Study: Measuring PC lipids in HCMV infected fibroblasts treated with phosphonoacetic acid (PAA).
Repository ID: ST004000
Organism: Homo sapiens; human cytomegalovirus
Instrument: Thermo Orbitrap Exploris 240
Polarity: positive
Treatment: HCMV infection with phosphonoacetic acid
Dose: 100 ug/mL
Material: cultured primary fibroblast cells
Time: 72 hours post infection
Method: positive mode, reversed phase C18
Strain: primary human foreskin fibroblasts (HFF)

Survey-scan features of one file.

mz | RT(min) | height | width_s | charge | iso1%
532.340 | 5.05 | 5.5e5 | 10 | 1 | 33
305.247 | 5.05 | 1.7e5 | 13 | - | -
663.522 | 5.05 | 8.6e4 | 20 | - | -
776.473 | 5.05 | 8.2e4 | 20 | - | -
289.210 | 5.05 | 8.1e4 | 28 | - | -
422.326 | 5.05 | 8.0e4 | 30 | - | -
278.245 | 5.07 | 7.8e5 | 12 | 1 | 14
399.308 | 5.07 | 2.7e5 | 8 | - | -
548.386 | 5.07 | 8.2e4 | 19 | - | -
226.200 | 5.07 | 7.2e4 | 23 | - | -
850.510 | 5.07 | 7.0e4 | 12 | - | -
508.376 | 5.08 | 4.9e5 | 13 | 1 | 38
576.303 | 5.08 | 9.1e4 | 7 | - | -
492.166 | 5.08 | 6.2e4 | 6 | - | -
511.519 | 5.10 | 2.0e5 | 11 | 1 | 50
577.421 | 5.10 | 1.3e5 | 24 | - | -
536.165 | 5.10 | 1.0e5 | 15 | - | -
336.326 | 5.10 | 9.7e4 | 14 | - | -
468.389 | 5.10 | 9.3e4 | 47 | - | -
475.297 | 5.10 | 8.8e4 | 22 | - | -
326.305 | 5.12 | 2.8e5 | 8 | - | -
898.397 | 5.12 | 1.1e5 | 6 | - | -
534.370 | 5.12 | 8.2e4 | 25 | - | -
483.408 | 5.12 | 7.0e4 | 33 | - | -
688.428 | 5.12 | 6.6e4 | 16 | - | -
504.306 | 5.13 | 6.4e5 | 8 | 1 | 22
526.288 | 5.13 | 3.6e5 | 7 | - | -
219.174 | 5.13 | 3.3e5 | 43 | 1 | 24
508.340 | 5.13 | 2.6e5 | 11 | - | -
251.047 | 5.13 | 2.1e5 | 20 | - | -
434.339 | 5.13 | 1.1e5 | 13 | - | -
419.316 | 5.13 | 9.2e4 | 17 | - | -
288.922 | 5.13 | 9.2e4 | 49 | - | -
496.421 | 5.15 | 1.8e5 | 20 | - | -
584.473 | 5.15 | 1.7e5 | 21 | - | -
540.447 | 5.15 | 1.5e5 | 30 | - | -
418.389 | 5.15 | 8.7e4 | 9 | - | -
369.240 | 5.16 | 7.6e5 | 8 | 1 | 23
683.543 | 5.16 | 5.7e5 | 6 | 1 | 35
546.353 | 5.16 | 4.2e5 | 9 | 1 | 29
268.264 | 5.16 | 2.7e5 | 8 | - | -
432.405 | 5.16 | 2.1e5 | 8 | - | -
452.394 | 5.16 | 1.4e5 | 19 | - | -
489.241 | 5.16 | 1.2e5 | 7 | - | -
274.274 | 5.16 | 1.1e5 | 26 | - | -
662.263 | 5.16 | 1.0e5 | 8 | - | -
682.328 | 5.16 | 8.7e4 | 10 | - | -
367.376 | 5.16 | 7.9e4 | 21 | - | -
700.253 | 5.16 | 6.6e4 | 16 | - | -
348.311 | 5.18 | 5.5e5 | 8 | 1 | 24
743.543 | 5.18 | 4.5e5 | 9 | 1 | 54
239.237 | 5.18 | 1.6e5 | 7 | - | -
379.263 | 5.18 | 1.4e5 | 8 | - | -
884.023 | 5.18 | 1.3e5 | 5 | - | -
404.373 | 5.18 | 1.3e5 | 6 | - | -
226.217 | 5.18 | 1.3e5 | 30 | - | -
487.360 | 5.18 | 1.2e5 | 7 | - | -
244.227 | 5.18 | 1.0e5 | 13 | - | -
282.279 | 5.20 | 8.2e5 | 9 | 1 | 19
390.358 | 5.20 | 2.7e5 | 9 | - | -
257.248 | 5.20 | 1.8e5 | 7 | - | -
230.211 | 5.20 | 1.2e5 | 21 | - | -
420.332 | 5.20 | 7.7e4 | 27 | - | -
506.360 | 5.21 | 9.4e4 | 12 | - | -
343.169 | 5.23 | 1.5e5 | 10 | - | -
550.386 | 5.25 | 5.9e5 | 10 | 1 | 37
337.271 | 5.25 | 2.2e5 | 10 | - | -
539.551 | 5.26 | 1.5e5 | 27 | - | -
445.120 | 5.28 | 1.4e5 | 7 | - | -
325.271 | 5.28 | 1.3e5 | 4 | - | -
492.166 | 5.28 | 9.8e4 | 9 | - | -
534.355 | 5.29 | 1.0e5 | 7 | - | -
210.205 | 5.29 | 9.3e4 | 32 | - | -
352.898 | 5.29 | 9.2e4 | 31 | - | -
504.353 | 5.29 | 7.2e4 | 9 | - | -
908.258 | 5.31 | 8.8e4 | 13 | - | -
411.308 | 5.31 | 7.5e4 | 6 | - | -
379.282 | 5.33 | 1.6e5 | 14 | - | -
696.481 | 5.33 | 1.5e5 | 8 | - | -
294.939 | 5.33 | 1.4e5 | 24 | - | -
422.303 | 5.33 | 7.7e4 | 7 | - | -
458.439 | 5.33 | 6.2e4 | 9 | - | -
478.446 | 5.34 | 5.9e5 | 6 | 1 | 30
464.431 | 5.34 | 5.6e5 | 8 | 1 | 39
803.600 | 5.34 | 1.6e5 | 5 | - | -
439.320 | 5.34 | 1.6e5 | 7 | - | -
628.859 | 5.34 | 1.1e5 | 17 | - | -
363.287 | 5.34 | 1.0e5 | 6 | - | -
540.554 | 5.34 | 6.6e4 | 6 | - | -
750.558 | 5.34 | 6.5e4 | 7 | - | -
429.298 | 5.36 | 6.1e5 | 6 | 1 | 23
311.179 | 5.36 | 1.9e5 | 10 | - | -
483.347 | 5.36 | 1.8e5 | 20 | - | -
357.384 | 5.36 | 1.3e5 | 9 | - | -
466.329 | 5.37 | 2.8e5 | 9 | 1 | 32
491.457 | 5.37 | 1.2e5 | 9 | - | -
335.222 | 5.37 | 1.0e5 | 24 | - | -
356.327 | 5.37 | 9.4e4 | 4 | - | -
428.384 | 5.37 | 7.7e4 | 16 | - | -
297.279 | 5.37 | 6.9e4 | 11 | - | -
